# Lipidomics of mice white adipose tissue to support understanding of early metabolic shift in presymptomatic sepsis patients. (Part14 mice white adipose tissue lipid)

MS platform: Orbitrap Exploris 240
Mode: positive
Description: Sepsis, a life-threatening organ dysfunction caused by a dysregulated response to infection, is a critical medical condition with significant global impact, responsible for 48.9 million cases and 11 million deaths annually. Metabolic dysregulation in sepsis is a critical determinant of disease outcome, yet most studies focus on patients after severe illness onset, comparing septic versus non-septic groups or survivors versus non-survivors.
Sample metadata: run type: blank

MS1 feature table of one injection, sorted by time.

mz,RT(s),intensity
801.420,445,4.7e4
1088.807,446,4.7e4
701.860,447,5.4e4
820.863,448,6.2e4
1088.473,448,5.3e4
793.915,448,5.3e4
777.236,449,8.6e4
801.587,450,6.4e4
733.251,451,4.7e4
769.567,452,6.3e4
818.268,452,6.0e4
816.263,454,5.3e4
718.529,454,5.9e4
794.249,455,5.5e4
789.236,456,4.9e4
788.232,456,4.8e4
752.720,457,5.6e4
811.260,460,6.8e4
379.014,462,1.3e5
835.874,462,4.7e4
758.569,462,5.0e4
827.938,462,4.7e4
762.561,464,5.8e4
779.243,464,5.2e4
835.622,465,7.6e4
786.743,467,6.9e4
779.575,467,5.8e4
835.373,468,5.6e4
700.235,470,5.9e4
986.236,470,5.1e4
786.578,474,6.5e4
740.554,474,4.8e4
850.135,475,6.8e4
583.578,475,5.0e4
640.588,476,7.6e4
803.589,480,7.1e4
731.535,484,4.8e4
952.300,485,1.1e5
477.302,485,7.6e4
980.333,486,8.6e4
304.896,486,6.8e4
690.499,487,5.9e4
1007.726,487,4.9e4
735.398,488,5.1e4
721.206,488,5.9e4
733.546,488,5.9e4
820.602,489,7.8e4
551.345,489,7.0e4
735.110,489,5.7e4
777.234,490,7.9e4
593.443,490,4.9e4
499.816,490,7.8e4
749.548,490,7.2e4
720.874,490,6.2e4
327.008,490,5.7e4
662.833,491,7.4e4
778.915,491,5.9e4
607.458,491,5.6e4
869.146,491,5.1e4
753.542,492,1.3e5
701.193,492,1.1e5
637.468,492,8.7e4
789.246,492,8.7e4
781.580,492,8.3e4
723.540,492,7.5e4
631.393,492,7.5e4
396.284,492,7.3e4
985.234,492,6.5e4
803.587,492,6.3e4
636.479,492,6.2e4
366.865,492,6.0e4
709.519,492,5.8e4
1068.647,492,5.0e4
687.507,492,4.7e4
811.103,492,7.8e4
734.527,492,7.6e4
912.586,492,7.3e4
765.063,492,7.3e4
745.547,492,6.1e4
691.507,492,4.9e4
304.175,492,4.7e4
227.451,492,4.7e4
609.881,493,9.2e4
751.601,493,8.4e4
653.408,493,6.8e4
953.582,493,6.7e4
864.896,493,6.6e4
1146.851,493,5.8e4
551.847,493,5.8e4
571.429,493,5.7e4
927.189,493,5.5e4
747.720,493,5.4e4
641.591,493,5.1e4
541.450,493,5.0e4
203.086,494,1.3e5
791.571,494,1.1e5
905.553,494,9.2e4
843.582,494,9.1e4
835.622,494,7.5e4
694.520,494,7.2e4
